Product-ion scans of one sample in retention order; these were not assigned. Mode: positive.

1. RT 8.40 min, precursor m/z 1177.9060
strong (>30%): 357.2885 358.2901
medium (5-30%): 339.2749 375.2971 376.2998 785.6078 786.6115
weak (<5%): 359.2924

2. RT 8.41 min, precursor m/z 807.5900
strong (>30%): 415.2900
medium (5-30%): 357.2856 413.2738 414.2775 416.2927 433.3002
weak (<5%): 417.2964 434.3038

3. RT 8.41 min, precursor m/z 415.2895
strong (>30%): 119.0877 357.2877 413.2726 415.2901
medium (5-30%): 105.0723 107.0872 121.1027 133.1013 135.0838 135.1158 137.0600 147.1180 149.1357 159.1182 161.1346 189.1361 189.1626 191.1087 213.1652 215.1828 353.3271 358.2892

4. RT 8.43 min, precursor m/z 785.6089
strong (>30%): 357.2872
medium (5-30%): 339.2748 355.2706 356.2734 358.2898 373.2812
weak (<5%): 215.1838 337.2599 359.2923 374.2852 375.2952

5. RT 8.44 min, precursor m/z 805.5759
strong (>30%): 413.2752 414.2780
medium (5-30%): 415.2863

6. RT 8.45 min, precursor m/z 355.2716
strong (>30%): 95.0873 105.0722 107.0881 109.1031 119.0883 121.1043 131.0875 133.1041 135.1199 145.1043 147.1193 149.1351 159.1203 161.1351 163.1505 173.1347 175.1513 187.1520 201.1676 215.1835 247.1731 261.1911

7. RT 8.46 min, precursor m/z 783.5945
strong (>30%): 355.2709 357.2870
medium (5-30%): 309.2629 337.2596 339.2746 356.2737 358.2893 373.2812 374.2861 391.2910
weak (<5%): 195.1414 221.1577 243.2154 247.1752 321.2645 338.2641 375.2951

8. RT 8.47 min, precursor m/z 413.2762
strong (>30%): 413.2742
medium (5-30%): 107.0886 109.1040 119.0876 120.0894 135.1183 145.1056 147.1174 148.1234 149.1356 161.1349 168.1081 173.1374 175.1511 215.1849 337.2564 355.2680 357.2849 358.2944 359.2894 397.3265
weak (<5%): 171.1160

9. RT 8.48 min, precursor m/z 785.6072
strong (>30%): 357.2859
medium (5-30%): 339.2740 355.2682 356.2737 358.2890 373.2802
weak (<5%): 189.1675 215.1818 221.1579 321.2636 337.2588 340.2818 359.2923 374.2843 375.2936

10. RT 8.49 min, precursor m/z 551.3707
strong (>30%): 136.1145 180.1050
medium (5-30%): 181.1072 259.1851 305.1925 426.2815
weak (<5%): 137.1188 260.1887

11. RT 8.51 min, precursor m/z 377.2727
strong (>30%): 109.1030 133.1021 135.1186 147.1188 161.1348 215.1815 357.2830 377.2713
medium (5-30%): 105.0714 119.0880 121.1039 145.1025 149.1337 163.1501 173.1346 175.1508 189.1645 195.1397 201.1671 247.1729 261.1890 358.2863

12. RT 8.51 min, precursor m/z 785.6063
strong (>30%): 357.2848 358.2878
medium (5-30%): 195.1413 339.2743 355.2690 373.2803
weak (<5%): 161.1336 221.1568 321.2640 340.2795 359.2917 375.2946 391.2927

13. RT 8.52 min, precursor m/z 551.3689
strong (>30%): 136.1138 180.1046
medium (5-30%): 181.1074 259.1829
weak (<5%): 261.1969 305.1925 426.2811

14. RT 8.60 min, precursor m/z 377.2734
strong (>30%): 119.0890 121.1021 133.1036 135.1190 147.1179 149.1349 159.1198 161.1346 175.1514 187.1519 201.1665 215.1832 261.1871 321.2613 357.2853 358.2893 377.2716
medium (5-30%): 109.1028 131.0902 163.1519 230.1665 247.1740

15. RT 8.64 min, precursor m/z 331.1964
strong (>30%): 191.1103 197.0993 215.1101 225.1284 243.1395 267.1793 285.1885
medium (5-30%): 165.0934 169.1039 171.1150 173.0621 179.1096 197.1353 198.0973 203.1122 216.1152 217.1224 229.1227 244.1448 257.1922 267.2239 286.1944

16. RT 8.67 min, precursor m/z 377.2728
strong (>30%): 95.0876 107.0875 121.1026 135.1186 147.1188 149.1349 187.1513 357.2841 375.2546 377.2742
medium (5-30%): 105.0725 109.1041 119.0892 133.1024 145.1038 148.1230 161.1348 163.1512 175.1505 177.1317 201.1666 215.1827

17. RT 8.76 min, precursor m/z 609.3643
strong (>30%): 484.2781 485.2806 609.3666
medium (5-30%): 151.0780 155.0722 177.0948 209.1319 242.1211 269.1639 287.1687 301.1623 305.1797 316.1594 328.1612 486.2794 607.2577 607.3507
weak (<5%): 173.0967 189.0929 321.2479 329.1729 574.3552

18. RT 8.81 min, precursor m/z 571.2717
strong (>30%): 155.0715 201.0575 261.1551 286.1486
medium (5-30%): 59.0207 127.0789 135.0437 140.0733 141.0569 142.0636 173.0817 180.0997 191.0992 202.0845 289.1823 291.2048 307.1966 315.1700 549.3563 552.3514 569.2956 569.3650

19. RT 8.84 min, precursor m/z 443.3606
strong (>30%): 165.0938
medium (5-30%): 131.0863 135.1182 147.0807 149.0984 150.0989 151.0785 159.1183 161.1020 166.1010 175.1152 175.1495 189.1682 191.1107 215.1811 221.1848 225.0515 233.1580 257.1639 305.1409 409.3045 425.2741

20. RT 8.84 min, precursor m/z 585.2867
strong (>30%): 141.0536 155.0709 583.2479
medium (5-30%): 97.0311 97.0642 109.0334 121.1057 135.0448 142.0577 156.0727 173.0827 206.1045 265.1802 301.1371 303.2115 341.2303 349.2126 365.2845 431.2470 487.2545 537.2725 583.4487

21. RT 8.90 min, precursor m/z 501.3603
strong (>30%): 501.3625
medium (5-30%): 119.0913 123.0817 133.1044 143.0862 155.1056 161.1372 187.1518 189.1342 217.1273 253.1660 255.2218 257.1584 277.1931 306.1847 315.2266 329.2007 391.2898 455.3336 482.3573 499.3358 499.3693

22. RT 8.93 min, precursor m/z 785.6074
strong (>30%): 357.2862
medium (5-30%): 195.1409 339.2752 358.2885 375.2979
weak (<5%): 135.1175 189.1671 215.1830 221.1597 229.2015 243.2152 247.1734 321.2635 340.2761 359.2923

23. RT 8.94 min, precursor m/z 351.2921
strong (>30%): 135.0808 135.1206 191.1454 303.2721 331.2667
medium (5-30%): 107.0889 131.0913 133.1026 145.1035 147.1190 149.0986 159.1203 163.1505 173.1368 175.1495 179.1451 192.1489 203.1852 233.1926 247.2118 304.2735 332.2679

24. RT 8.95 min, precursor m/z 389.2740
strong (>30%): 389.2723
medium (5-30%): 97.0675 131.0873 133.1011 145.1050 147.1183 159.0811 161.1369 162.1351 175.9906 177.0920 202.0579 211.1228 213.1640 227.1482 248.2147 255.1744 307.1462 311.1882 327.7719 371.2635 387.2560

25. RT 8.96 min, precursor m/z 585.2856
strong (>30%): 155.0742 173.0857 415.2969
medium (5-30%): 99.0477 129.0742 151.0554 173.1386 180.1055 193.0981 201.0985 268.9719 275.1785 293.2129 321.6721 323.1482 335.1474 398.2573 447.2654 449.2498 552.3051 564.2627 583.3534

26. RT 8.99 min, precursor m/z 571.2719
strong (>30%): 155.0736 202.0865
medium (5-30%): 95.0527 137.1386 157.0750 159.1194 173.0834 180.1015 189.1318 237.8831 269.1642 282.1428 299.1082 315.1795 340.6643 349.2074 350.2217 389.2674 499.3385 533.3998 569.2740 569.3904

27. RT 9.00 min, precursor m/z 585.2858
strong (>30%): 155.0719
medium (5-30%): 107.0933 111.0431 125.0625 135.1209 143.0769 157.0900 159.1184 171.1016 172.1224 213.1318 275.1550 277.1964 299.0979 304.1484 333.1157 357.2784 387.1134 425.3508 507.6828 517.3262 583.3516

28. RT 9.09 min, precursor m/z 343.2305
strong (>30%): 343.2296
medium (5-30%): 93.0739 95.0862 96.0902 111.0497 121.0994 122.1112 123.1193 124.0518 125.0967 135.1002 136.1187 137.0646 157.0153 193.0785 193.1338 196.0814 213.0896 215.1419 233.1641 259.1332 277.1900

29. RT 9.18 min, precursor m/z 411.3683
strong (>30%): 149.0974 175.1139 189.1294 203.1477
medium (5-30%): 121.1031 131.0840 147.1194 150.1053 155.0735 160.0972 161.1367 162.0993 164.1456 174.1065 188.1213 189.1611 190.1300 220.1732 221.1785 227.1836 295.2426 411.3677

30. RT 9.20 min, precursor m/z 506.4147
strong (>30%): 104.1088 506.4142
medium (5-30%): 105.1130 132.1039
weak (<5%): 145.1018

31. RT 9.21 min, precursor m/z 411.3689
strong (>30%): 149.0972 155.0726 175.1138 189.1293
medium (5-30%): 95.0873 119.0890 123.1214 133.1022 135.0843 145.0701 150.0995 163.1103 174.1006 187.1476 190.1361 191.1059 203.1447 219.0488 238.1921 346.2823 357.2898 360.3376

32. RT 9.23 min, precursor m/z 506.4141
strong (>30%): 104.1089 132.1039 506.4138
medium (5-30%): 105.1104
weak (<5%): 133.1052 135.1183 146.0811 147.1169 170.1071 192.0526 205.1651 215.1098 231.1331 233.1638 253.2005 255.1929 283.1734 315.2366 413.1498 471.3611 503.3574 504.3555

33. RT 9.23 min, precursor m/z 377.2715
strong (>30%): 377.2720
medium (5-30%): 104.9041 105.0722 107.0897 109.1033 123.0828 149.1118 153.0957 155.0713 162.0893 177.0705 181.1240 195.1415 215.1387 215.1830 237.1324 247.0912 255.2055 302.2101 317.2548 357.2776 375.2618

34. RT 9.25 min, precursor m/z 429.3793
strong (>30%): 149.0983 189.1303
medium (5-30%): 106.0540 107.0877 117.0725 121.1041 131.0901 135.0824 135.1192 150.0998 163.1104 165.0915 175.1153 177.0966 190.1326 203.1455 211.1525 215.1728 267.1709 273.2233 283.1485 427.2921

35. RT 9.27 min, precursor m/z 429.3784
strong (>30%): 135.0828 149.0984 177.0911 189.1303 427.2881
medium (5-30%): 106.0553 133.1029 137.0634 145.0643 145.1038 147.1216 150.0984 161.1375 163.0743 165.0952 173.1306 175.1159 189.1657 190.1301 251.2410 280.2657 413.3556

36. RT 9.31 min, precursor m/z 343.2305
strong (>30%): 343.2295
medium (5-30%): 105.0298 131.0502 132.0505 147.1216 164.1080 189.1685 285.2741
weak (<5%): 112.0800 119.0826 136.8966 155.0733 183.1297 189.0558 196.1447 201.1234 240.1078 241.1161 253.1838 296.7372 301.1708 325.2212

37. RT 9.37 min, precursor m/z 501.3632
strong (>30%): 499.3824 501.3618
medium (5-30%): 161.1368 205.1304 224.0953 263.1659 264.2766 331.1913 337.2739 415.3203 483.3310 485.3498
weak (<5%): 145.1037 174.1071 175.1067 179.1064 219.1248 219.1512 273.1861 293.2150 347.2994 440.2040

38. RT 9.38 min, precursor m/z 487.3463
strong (>30%): 487.3466
medium (5-30%): 107.0895 119.0847 133.1036 147.1302 157.1028 168.1026 175.1059 185.1326 189.1676 220.0762 227.1834 239.1796 249.1838 273.2190 323.1790 333.6521 345.1874 360.3066 427.2869 469.2655 485.3421

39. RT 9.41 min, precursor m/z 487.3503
strong (>30%): 88.9377 116.0723 147.1154 149.1324 155.0807 157.1035 159.1174 177.1673 185.1333 187.1530 189.1621 205.1319 207.1411 233.1584 243.1409 247.1719 293.2224 299.1972 391.2775 400.3056 410.7087 485.3503

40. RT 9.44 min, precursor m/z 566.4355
strong (>30%): 199.1822 227.1787 340.2627
medium (5-30%): 95.0857 121.1047 145.0995 155.0722 213.1284 228.1793 267.2454 288.1504 293.2153 295.2415 298.1646 311.2188 341.2635 342.2677 408.3211 425.3497 426.3557 453.3506 563.3593

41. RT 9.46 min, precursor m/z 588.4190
strong (>30%): 588.4190
medium (5-30%): 99.0447 139.1156 155.0709 155.1037 180.1027 205.1160 217.1983 225.2252 253.2193 257.1429 271.2298 293.2101 294.2221 295.2336 299.1438 301.1581 301.2290 305.1956 317.2135 454.3497 560.4121

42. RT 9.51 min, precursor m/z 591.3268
strong (>30%): 180.1048 299.1436
medium (5-30%): 181.1067 293.2107 300.1443 301.1503
weak (<5%): 271.2357 294.2169 317.2146 589.3939

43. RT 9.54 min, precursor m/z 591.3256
strong (>30%): 180.1042 299.1436 300.1471
medium (5-30%): 103.0424 133.0913 155.0733 166.0932 181.1098 271.1471 277.2150 293.2121 300.1875 301.1596 302.1602 308.1273 470.2732 575.4140 588.4147
weak (<5%): 123.1188 165.0927 291.2120 305.2579

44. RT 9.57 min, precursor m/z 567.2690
strong (>30%): 567.2689
medium (5-30%): 99.0471 100.0805 125.0588 155.0701 159.0632 166.0845 168.1057 199.1817 226.1296 279.9724 293.2161 294.2121 295.2350 422.1994 495.2360 512.2847 523.2568 539.2792 540.2777 565.3614 565.3950

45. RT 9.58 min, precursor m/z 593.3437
strong (>30%): 180.1041 301.1596
medium (5-30%): 181.1076 299.1425 300.1479 302.1619
weak (<5%): 303.1647

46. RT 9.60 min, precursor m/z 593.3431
strong (>30%): 180.1042 301.1596
medium (5-30%): 181.1068 299.1436 302.1614

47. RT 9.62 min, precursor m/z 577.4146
strong (>30%): 577.4166
medium (5-30%): 575.3944
weak (<5%): 149.0284 156.0797 172.0986 207.1409 222.2371 223.1151 259.1550 293.2100 307.2229 321.2387 335.1826 337.2346 375.1913 458.3285 482.3252 527.3469 541.4120 543.3470 559.3943 575.2206

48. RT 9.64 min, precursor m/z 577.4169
strong (>30%): 577.4183
medium (5-30%): 116.0616 136.0767 139.1125 163.1114 184.0791 193.1251 196.0838 211.2639 247.2004 264.2099 275.1744 293.2166 294.2063 300.1986 310.2013 311.2282 352.2702 353.2397 460.1307 574.3870 575.3922

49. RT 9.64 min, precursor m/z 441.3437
strong (>30%): 133.1033 149.0983 165.0937
medium (5-30%): 105.0725 107.0889 123.1194 135.1193 140.0677 150.1035 151.0758 155.0709 159.0791 159.1200 161.1364 162.1322 175.1523 185.1324 202.1664 203.1790 213.1092 241.1066 267.1696

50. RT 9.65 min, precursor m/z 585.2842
strong (>30%): 155.0733 293.2115 317.2164
medium (5-30%): 125.0644 135.0778 147.1183 152.0607 156.0729 159.1197 162.0598 180.1038 199.1148 205.1073 241.1957 275.1183 285.1789 296.2013 297.1194 315.1893 514.6074 582.4544 583.4094

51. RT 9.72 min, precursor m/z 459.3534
strong (>30%): 149.0981
medium (5-30%): 150.1012 165.0913
weak (<5%): 121.1018 205.1190

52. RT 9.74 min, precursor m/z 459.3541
strong (>30%): 149.0980
medium (5-30%): 121.1017 150.1009 165.0928
weak (<5%): 109.1035

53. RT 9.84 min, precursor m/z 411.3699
strong (>30%): 149.0984
medium (5-30%): 91.0571 107.0906 121.1024 123.1202 150.1010 151.0765 155.0713 157.1057 161.1349 175.1185 191.1087 394.3241
weak (<5%): 105.0738 109.1057 123.0815 133.1008 145.1384 147.1204 159.1169 227.1827 254.2094

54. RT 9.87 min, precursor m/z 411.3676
strong (>30%): 149.0981 151.0775
medium (5-30%): 93.0730 109.1034 121.1031 150.1015 156.0759 161.1330 177.0923 189.1323 191.1091 192.1119
weak (<5%): 95.0508 121.0652 123.0841 131.0853 137.0617 145.1046 155.0752 232.2233 288.1319 355.2729

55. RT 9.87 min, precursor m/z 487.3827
strong (>30%): 487.3846
medium (5-30%): 93.0729 119.0853 133.1008 173.1381 187.1484 203.1067 321.2830 485.3319 485.3702
weak (<5%): 63.0701 135.1203 158.1050 161.0984 227.1673 243.1631 262.1476 263.1991 269.0750 429.2993 430.3131 470.2951

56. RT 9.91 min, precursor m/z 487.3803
strong (>30%): 487.3816
medium (5-30%): 109.1041 131.0872 133.1008 139.0761 147.1162 151.0707 159.1130 161.1332 175.1506 177.1011 185.1300 187.1526 197.1291 205.1218 215.1831 239.1866 245.1499 301.2361 429.3052 451.3652 485.3592

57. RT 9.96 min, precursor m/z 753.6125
strong (>30%): 359.2994
medium (5-30%): 135.1182 149.1338 163.1494 177.1651 195.1398 209.1557 249.1875 263.2023 323.2769 341.2877 342.2909 360.3021
weak (<5%): 181.1239 191.1807 203.1812 217.1974 223.1717 235.1715 245.2283 277.2193 324.2796

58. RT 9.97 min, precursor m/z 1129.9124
strong (>30%): 359.3015 360.3027
medium (5-30%): 323.2772 341.2881
weak (<5%): 149.1339 169.1237 177.1655 195.1399 223.1715 245.2285 249.1879 263.2037 342.2914 361.3049

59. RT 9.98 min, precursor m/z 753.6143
strong (>30%): 359.3007
medium (5-30%): 135.1187 149.1344 163.1501 177.1656 195.1403 209.1558 249.1881 263.2034 323.2779 341.2884 360.3028
weak (<5%): 121.1029 169.1245 181.1245 191.1811 205.1610 223.1716 235.1714 245.2287 277.2184 342.2917

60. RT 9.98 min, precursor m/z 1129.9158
strong (>30%): 359.3031 360.3036
medium (5-30%): 195.1399 323.2781 341.2890 342.2917 361.3067
weak (<5%): 149.1344 163.1500 169.1240 177.1656 191.1815 209.1563 223.1723 237.1875 245.2295 249.1884 263.2039

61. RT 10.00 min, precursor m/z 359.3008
strong (>30%): 107.0874 109.1030 121.1033 135.1186 147.1185 149.1341 163.1497 359.2998
medium (5-30%): 93.0714 95.0872 123.1181 133.1026 159.1180 161.1343 175.1500 177.1295 177.1651 181.1240 189.1659 195.1403 249.1872 263.2031

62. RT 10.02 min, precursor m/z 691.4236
strong (>30%): 228.2000 256.1935 301.2193
medium (5-30%): 101.0727 173.1307 197.1277 201.1228 229.2001 242.1548 257.1981 284.1652 297.2452 312.1582 315.2583 329.1825 345.2401 347.2569 371.2047 371.2253 442.2753 454.2528 567.3448

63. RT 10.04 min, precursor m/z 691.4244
strong (>30%): 228.1970 256.1921 301.2183 312.1584 347.2579 454.2546 691.4342
medium (5-30%): 140.0666 173.1315 201.1288 205.1317 231.1671 242.1542 284.1576 297.2491 315.2570 329.1868 343.2337 345.2414 425.2326 567.3451 689.4033

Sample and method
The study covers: Homo sapiens, Rattus norvegicus
Acquired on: maXis
Preparation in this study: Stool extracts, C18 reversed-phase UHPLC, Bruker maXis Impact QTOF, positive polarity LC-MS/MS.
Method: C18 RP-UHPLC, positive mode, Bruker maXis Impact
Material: stool
Dataset: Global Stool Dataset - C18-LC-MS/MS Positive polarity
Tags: Stool
MassIVE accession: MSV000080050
